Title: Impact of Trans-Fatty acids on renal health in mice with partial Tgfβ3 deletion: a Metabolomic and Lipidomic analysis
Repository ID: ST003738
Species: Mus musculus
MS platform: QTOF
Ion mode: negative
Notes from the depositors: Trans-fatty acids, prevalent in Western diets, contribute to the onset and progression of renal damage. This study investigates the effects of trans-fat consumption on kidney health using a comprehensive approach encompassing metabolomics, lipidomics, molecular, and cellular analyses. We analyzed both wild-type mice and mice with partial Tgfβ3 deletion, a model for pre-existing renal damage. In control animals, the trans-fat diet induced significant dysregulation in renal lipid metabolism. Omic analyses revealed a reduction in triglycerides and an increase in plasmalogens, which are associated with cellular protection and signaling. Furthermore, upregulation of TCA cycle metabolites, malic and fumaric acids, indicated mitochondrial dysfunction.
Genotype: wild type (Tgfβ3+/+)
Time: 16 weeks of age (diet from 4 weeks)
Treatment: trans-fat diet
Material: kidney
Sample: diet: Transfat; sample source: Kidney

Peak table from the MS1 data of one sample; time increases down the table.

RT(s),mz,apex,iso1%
1003,793.602,1.5e3,-
1004,948.589,1.3e3,-
1004,128.932,1.0e3,-
1006,753.557,3.1e3,-
1006,353.202,2.1e3,-
1006,844.650,2.0e3,61
1006,748.398,1.8e3,48
1006,729.559,1.2e3,-
1006,751.493,1.0e3,-
1006,117.932,1.0e3,-
1006,98.939,1.0e3,-
1006,758.426,9.9e2,-
1006,798.646,9.9e2,-
1007,166.866,1.8e3,-
1007,791.386,1.7e3,-
1008,1022.176,1.6e3,-
1009,753.490,2.7e3,48
1009,809.444,2.3e3,-
1009,248.964,1.5e3,-
1009,765.513,1.5e3,-
1009,144.959,9.5e2,-
1009,118.942,9.5e2,-
1010,842.619,1.3e3,-
1010,785.437,1.0e3,-
1011,794.463,1.6e3,-
1011,1032.719,1.3e3,79
1012,780.492,2.4e3,-
1012,130.889,1.0e3,-
1013,969.101,1.4e3,-
1013,792.383,1.1e3,-
1013,810.445,9.8e2,-
1014,1023.177,1.6e3,-
1014,833.446,1.2e3,-
1014,786.430,1.0e3,-
1014,188.947,9.5e2,-
1014,908.600,9.4e2,-
1015,638.573,3.1e3,45
1015,803.488,2.4e3,56
1015,777.489,1.4e3,56
1015,876.678,1.2e3,-
